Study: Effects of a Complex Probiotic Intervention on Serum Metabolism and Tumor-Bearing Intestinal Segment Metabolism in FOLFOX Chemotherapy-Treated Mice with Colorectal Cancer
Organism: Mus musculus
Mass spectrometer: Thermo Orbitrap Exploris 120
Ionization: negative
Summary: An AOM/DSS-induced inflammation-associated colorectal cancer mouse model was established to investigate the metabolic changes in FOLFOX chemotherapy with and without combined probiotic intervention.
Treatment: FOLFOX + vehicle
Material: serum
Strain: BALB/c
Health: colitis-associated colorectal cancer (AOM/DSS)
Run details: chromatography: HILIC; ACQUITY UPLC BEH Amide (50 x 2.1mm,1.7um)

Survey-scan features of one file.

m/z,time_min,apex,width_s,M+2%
1006.620,0.92,5.8e5,6,36
901.542,0.92,4.5e5,30,18
354.118,0.92,4.3e5,8,-
1030.620,0.92,3.9e5,7,30
669.019,0.92,3.9e5,3,-
502.028,0.92,3.9e5,5,-
297.982,0.92,3.5e5,8,-
543.022,0.92,3.0e5,5,-
186.987,0.92,2.8e5,7,-
285.963,0.92,2.8e5,5,-
930.591,0.92,2.7e5,4,-
369.067,0.92,2.6e5,5,-
533.976,0.92,2.3e5,5,-
340.087,0.92,2.2e5,6,-
306.087,0.92,2.1e5,5,-
899.595,0.92,2.0e5,5,-
896.527,0.92,1.8e5,24,-
1009.704,0.92,1.8e5,5,-
537.095,0.92,1.5e5,3,-
389.057,0.92,1.5e5,5,-
337.039,0.92,1.4e5,5,-
244.975,0.92,1.4e5,8,-
232.027,0.92,1.4e5,3,-
577.249,0.92,1.2e5,3,-
167.020,0.92,1.0e5,3,-
282.008,0.93,1.1e6,8,-
137.986,0.93,5.0e5,21,-
337.075,0.93,3.2e5,8,-
1003.657,0.93,1.6e5,7,-
149.027,0.93,1.4e5,11,-
254.989,0.93,1.3e5,9,-
126.019,0.93,1.2e5,21,-
128.046,0.93,1.2e5,3,-
114.935,0.93,1.2e5,10,-
822.524,0.93,1.0e5,12,-
561.254,0.93,9.9e4,3,-
116.928,0.95,1.1e6,32,-
424.086,0.95,5.9e5,7,-
440.060,0.95,2.9e5,7,-
393.028,0.95,1.8e5,7,-
119.059,0.95,1.8e5,13,-
268.111,0.95,1.3e5,13,-
353.049,0.95,1.3e5,6,-
355.019,0.95,1.1e5,5,-
335.151,0.95,1.1e5,7,-
153.016,0.95,1.0e5,6,-
248.972,0.95,9.4e4,15,-
99.008,0.96,1.7e6,8,-
186.055,0.96,2.4e5,11,-
138.019,0.96,1.6e5,27,-
275.093,0.96,1.5e5,9,-
989.656,0.96,1.3e5,14,-
266.067,0.96,1.1e5,4,-
171.052,0.96,1.1e5,8,-
375.180,0.97,5.3e5,18,-
87.013,0.97,2.5e5,16,-
281.078,0.97,1.7e5,4,-
87.045,0.97,1.1e5,4,-
143.107,0.97,1.1e5,16,-
323.088,0.97,1.0e5,21,-
382.959,0.97,8.7e4,7,-
205.159,0.98,3.4e5,26,-
961.625,0.98,2.0e5,13,-
281.088,0.98,1.9e5,8,-
876.628,0.98,1.8e5,9,-
341.109,0.98,1.7e5,6,-
117.928,0.98,1.4e5,25,-
289.043,0.98,1.3e5,9,-
112.040,0.98,1.1e5,5,-
597.302,0.98,1.1e5,11,-
396.091,0.98,1.0e5,11,-
347.024,0.98,9.8e4,5,-
326.186,0.98,6.8e4,7,-
202.071,0.99,1.4e6,6,-
201.025,0.99,3.8e5,26,-
382.113,0.99,3.0e5,12,-
291.071,0.99,2.4e5,11,-
577.372,0.99,2.4e5,19,-
601.409,0.99,2.2e5,15,-
290.087,0.99,2.2e5,5,-
265.066,0.99,2.0e5,5,-
226.047,0.99,1.7e5,9,-
320.134,0.99,1.5e5,4,-
143.991,0.99,1.2e5,9,-
71.050,0.99,1.2e5,13,-
144.030,0.99,1.0e5,13,-
268.030,0.99,8.7e4,5,-
199.021,0.99,8.7e4,5,-
206.048,1.00,3.9e5,13,-
262.092,1.00,1.6e5,5,-
898.584,1.00,1.6e5,9,-
246.980,1.00,1.4e5,44,-
155.020,1.00,1.3e5,18,-
304.235,1.00,1.0e5,7,-
344.110,1.00,9.5e4,3,-
582.375,1.00,9.1e4,8,-
125.024,1.01,1.3e6,11,-
183.015,1.01,4.1e5,19,-
227.053,1.01,2.8e5,13,-
145.050,1.01,1.6e5,11,-
902.648,1.01,1.4e5,11,-
238.048,1.01,1.4e5,6,-
310.113,1.01,1.3e5,9,-
238.073,1.01,1.1e5,6,-
198.113,1.01,1.1e5,11,-
514.323,1.01,1.0e5,5,-
139.026,1.01,9.6e4,9,-
116.035,1.01,8.5e4,9,-
286.068,1.02,3.3e5,11,-
235.973,1.02,2.9e5,23,-
331.053,1.02,1.9e5,22,-
232.924,1.02,8.4e4,5,-
790.612,1.02,7.7e4,5,-
217.002,1.04,1.4e6,27,-
295.102,1.04,6.8e5,10,-
363.217,1.04,6.5e5,17,-
199.058,1.04,5.1e5,9,-
117.050,1.04,1.7e5,11,-
242.021,1.04,1.4e5,7,-
147.066,1.04,1.3e5,13,-
916.563,1.04,8.9e4,3,-
234.975,1.04,8.1e4,7,-
146.965,1.05,8.1e5,11,-
308.097,1.05,7.1e5,10,-
137.035,1.05,6.9e5,5,-
309.081,1.05,5.1e5,11,-
159.029,1.05,4.3e5,11,-
313.237,1.05,3.4e5,9,-
308.116,1.05,2.5e5,11,-
202.032,1.05,1.4e5,6,-
257.099,1.05,1.4e5,7,-
117.060,1.05,1.3e5,11,-
351.056,1.05,1.1e5,6,-
302.042,1.05,1.1e5,6,-
155.071,1.05,9.2e4,7,-
887.555,1.05,8.4e4,9,-
187.960,1.05,8.3e4,3,-
201.112,1.05,6.9e4,4,-
156.990,1.06,1.1e6,17,-
641.088,1.06,1.6e5,26,-
327.092,1.06,1.5e5,11,-
926.608,1.06,1.3e5,11,-
255.010,1.06,1.3e5,7,-
181.011,1.06,1.3e5,20,-
763.592,1.06,1.1e5,11,-
223.019,1.06,1.1e5,7,-
158.988,1.06,1.0e5,5,-
81.034,1.06,8.9e4,7,-
178.043,1.06,8.6e4,9,-
275.044,1.06,8.2e4,8,-
96.064,1.06,7.0e4,6,-
240.035,1.07,3.1e5,25,-
212.040,1.07,2.2e5,9,-
253.070,1.07,2.0e5,5,-
364.220,1.07,1.7e5,17,-
218.006,1.07,1.5e5,15,-
239.076,1.07,1.4e5,13,-
337.235,1.07,1.4e5,8,-
167.034,1.07,1.2e5,7,-
441.248,1.07,1.2e5,11,-
162.055,1.07,1.1e5,11,-
297.152,1.07,1.1e5,13,-
114.019,1.07,8.0e4,9,-
267.107,1.08,1.2e6,13,-
871.687,1.08,5.4e5,11,22
177.022,1.08,2.8e5,11,-
539.248,1.08,2.2e5,6,-
323.061,1.08,2.2e5,7,-
290.142,1.08,1.8e5,21,-
443.204,1.08,1.4e5,3,-
478.292,1.08,1.3e5,14,-
429.284,1.08,1.3e5,4,-
284.991,1.08,1.0e5,7,-
112.999,1.08,8.3e4,7,-
513.268,1.08,8.2e4,5,-
865.640,1.09,1.8e6,7,-
863.625,1.09,1.1e6,7,-
299.097,1.09,7.5e5,4,-
511.253,1.09,6.3e5,4,-
835.594,1.09,4.1e5,6,30
891.658,1.09,4.0e5,7,-
405.284,1.09,3.0e5,5,-
135.066,1.09,2.6e5,4,-
431.300,1.09,1.7e5,4,-
433.315,1.09,1.6e5,13,-
446.178,1.09,1.1e5,5,-
251.058,1.09,9.2e4,4,-
867.656,1.10,1.3e6,7,29
552.243,1.10,2.2e5,5,-
162.939,1.10,1.5e5,9,-
163.061,1.10,1.4e5,4,-
262.024,1.10,1.2e5,4,-
144.967,1.10,1.0e5,3,-
361.124,1.11,7.5e5,3,-
111.019,1.11,7.2e5,3,-
325.064,1.11,6.5e5,3,-
236.092,1.11,6.4e5,15,-
331.077,1.11,5.1e5,3,-
553.226,1.11,2.6e5,6,-
448.135,1.11,2.1e5,3,-
341.038,1.11,1.8e5,3,-
683.098,1.11,1.7e5,25,-
535.217,1.11,1.7e5,5,-
882.553,1.11,1.7e5,10,-
419.159,1.11,1.5e5,3,-
476.277,1.11,1.2e5,10,-
175.013,1.11,1.2e5,5,-
424.196,1.12,1.2e6,7,-
303.082,1.12,1.0e6,3,-
487.130,1.12,4.1e5,3,-
116.972,1.12,3.7e5,4,-
301.020,1.12,3.6e5,3,-
871.629,1.12,2.9e5,7,-
135.920,1.12,2.9e5,4,-
316.993,1.12,1.8e5,3,-
838.568,1.12,1.6e5,5,-
359.185,1.12,1.4e5,11,-
192.958,1.12,1.3e5,4,-
452.277,1.12,1.3e5,8,-
764.554,1.12,1.2e5,9,-
134.047,1.12,9.1e4,6,-
531.315,1.12,9.0e4,4,-
605.269,1.14,1.3e6,4,-
369.059,1.14,1.1e6,4,-
395.098,1.14,8.6e5,18,-
119.946,1.14,8.4e5,5,-
200.056,1.14,5.1e5,5,-
898.540,1.14,4.2e5,11,-
123.902,1.14,3.1e5,15,-
121.944,1.14,2.9e5,5,-
367.044,1.14,2.5e5,3,-
469.099,1.14,2.4e5,11,-
110.024,1.14,2.4e5,4,-
214.012,1.14,2.0e5,7,-
897.536,1.14,1.6e5,6,-
125.900,1.14,1.6e5,25,-
1036.596,1.14,1.5e5,3,-
244.058,1.14,1.3e5,3,-
100.012,1.14,1.1e5,8,-
874.486,1.14,1.1e5,3,-
209.968,1.14,1.0e5,3,-
171.040,1.14,9.5e4,4,-
356.074,1.14,9.1e4,5,-
904.520,1.14,9.0e4,4,-
920.491,1.14,7.8e4,3,-
397.177,1.15,1.1e6,15,29
577.300,1.15,8.0e5,19,-
369.227,1.15,4.4e5,15,-
899.550,1.15,4.2e5,4,-
850.486,1.15,3.2e5,4,78
254.067,1.15,2.9e5,26,-
878.517,1.15,2.8e5,5,94
903.568,1.15,1.9e5,4,-
914.461,1.15,1.8e5,4,-
281.014,1.15,1.6e5,4,-
900.537,1.15,1.5e5,16,-
552.308,1.15,1.5e5,11,-
872.579,1.15,1.4e5,3,-
900.486,1.15,1.3e5,3,-
405.203,1.15,1.3e5,9,-
152.046,1.15,1.2e5,3,-
201.034,1.15,1.1e5,5,-
150.886,1.15,1.1e5,3,-
637.386,1.15,1.1e5,3,-
942.491,1.15,1.0e5,3,-
750.541,1.15,9.7e4,14,-
186.113,1.15,9.7e4,3,-
140.035,1.15,8.4e4,3,-
110.898,1.16,1.6e6,13,-
844.558,1.16,1.5e6,7,51
816.529,1.16,1.4e6,13,47
868.559,1.16,1.4e6,11,40
811.550,1.16,1.0e6,11,57
867.611,1.16,8.8e5,11,-
427.261,1.16,6.2e5,5,33
96.922,1.16,5.1e5,21,-
307.083,1.16,4.1e5,3,-
297.073,1.16,3.3e5,22,-
347.083,1.16,3.1e5,5,-
866.462,1.16,2.9e5,4,-
917.539,1.16,2.8e5,5,78
915.525,1.16,2.7e5,5,-
868.466,1.16,2.6e5,4,-
815.582,1.16,2.0e5,16,-
898.490,1.16,2.0e5,5,-
894.492,1.16,1.9e5,5,-
529.299,1.16,1.8e5,6,-
508.339,1.16,1.6e5,9,-
88.059,1.16,1.4e5,6,-
367.211,1.16,1.4e5,5,-
926.515,1.16,1.3e5,3,-
854.499,1.16,1.3e5,3,-
241.082,1.16,1.3e5,5,-
93.735,1.16,1.3e5,7,-
870.472,1.16,1.1e5,3,-
747.514,1.16,1.0e5,11,-
91.174,1.16,9.8e4,3,-
766.570,1.16,9.6e4,3,-
222.025,1.17,4.7e5,12,-
768.528,1.17,3.8e5,7,39
163.840,1.17,2.9e5,15,-
112.895,1.17,2.5e5,14,-
345.154,1.17,2.0e5,15,-
167.834,1.17,1.1e5,3,-
253.018,1.19,2.6e5,3,-
144.869,1.20,2.0e5,12,-
97.965,1.20,1.6e5,5,-
802.668,1.21,2.2e5,31,-
607.285,1.21,1.7e5,5,-
659.995,1.21,1.6e5,4,-
245.077,1.22,1.8e6,5,-
134.894,1.22,1.7e6,13,-
308.072,1.22,1.4e6,6,-
227.999,1.22,1.4e6,13,-
311.221,1.22,1.0e6,12,-
195.975,1.22,7.1e5,21,-
193.978,1.22,5.2e5,30,-
229.996,1.22,3.8e5,15,-
783.669,1.22,3.4e5,19,-
697.327,1.22,2.7e5,29,-
135.894,1.22,2.4e5,14,-
640.996,1.22,2.1e5,29,-
160.024,1.22,2.1e5,14,-
146.866,1.22,2.0e5,11,-
500.321,1.22,2.0e5,8,-
658.664,1.22,2.0e5,29,-
154.036,1.22,1.9e5,17,-
330.480,1.22,1.7e5,22,-
640.330,1.22,1.7e5,17,-
221.029,1.22,1.7e5,15,-
162.842,1.22,1.5e5,14,-
496.991,1.22,1.5e5,4,-
124.997,1.22,1.4e5,8,-
354.985,1.22,1.4e5,4,-
1024.022,1.22,1.4e5,3,-
793.622,1.22,1.2e5,6,-
837.337,1.23,7.7e5,30,-
148.028,1.23,7.7e5,6,-
371.075,1.23,7.5e5,5,-
980.010,1.23,6.4e5,29,-
70.946,1.23,6.4e5,30,-
197.972,1.23,3.8e5,30,-
801.336,1.23,3.3e5,17,-
231.027,1.23,2.9e5,11,-
800.671,1.23,2.2e5,29,-
214.996,1.23,2.2e5,17,-
487.199,1.23,2.2e5,13,-
850.648,1.23,2.1e5,9,-
1184.018,1.23,2.0e5,6,-
198.026,1.23,1.8e5,5,-
355.983,1.23,1.7e5,5,-
552.657,1.23,1.6e5,17,-
301.981,1.23,1.6e5,17,-
196.985,1.23,1.5e5,17,-
398.103,1.23,1.1e5,7,-
261.019,1.25,4.8e5,7,-
978.013,1.25,3.6e5,29,-
834.674,1.25,3.5e5,11,-
303.011,1.25,3.5e5,11,-
802.002,1.25,3.1e5,19,-
112.051,1.25,2.7e5,7,-
150.025,1.25,2.6e5,6,-
286.924,1.25,2.3e5,7,-
329.481,1.25,2.2e5,23,-
279.011,1.25,2.0e5,11,-
800.005,1.25,1.9e5,28,-
198.062,1.25,1.9e5,4,-
152.883,1.25,1.8e5,7,-
605.660,1.25,1.7e5,5,-
946.673,1.25,1.7e5,29,-
1103.019,1.25,1.6e5,4,-
186.983,1.25,1.5e5,6,-
304.895,1.25,1.4e5,3,-
982.339,1.25,1.4e5,13,-
697.993,1.25,1.4e5,4,-
819.004,1.25,1.3e5,6,-
211.000,1.25,1.2e5,7,-
136.028,1.26,1.6e6,6,-
228.027,1.26,1.5e6,12,-
99.008,1.26,1.5e6,15,-
259.022,1.26,1.2e6,8,-
241.011,1.26,1.2e6,12,-
223.996,1.26,8.6e5,9,-
92.025,1.26,6.3e5,6,-
136.891,1.26,6.1e5,13,-
184.986,1.26,5.0e5,8,-
202.108,1.26,4.9e5,6,-
230.024,1.26,4.7e5,13,-
79.957,1.26,4.6e5,9,-
199.037,1.26,3.9e5,13,-
835.340,1.26,3.9e5,30,-
243.008,1.26,3.9e5,9,-
217.011,1.26,3.9e5,5,-
836.505,1.26,3.5e5,28,-
172.004,1.26,3.2e5,6,-
299.185,1.26,3.2e5,14,-
225.993,1.26,2.9e5,9,-
925.010,1.26,2.6e5,19,-
183.006,1.26,2.4e5,12,-
329.151,1.26,2.4e5,8,-
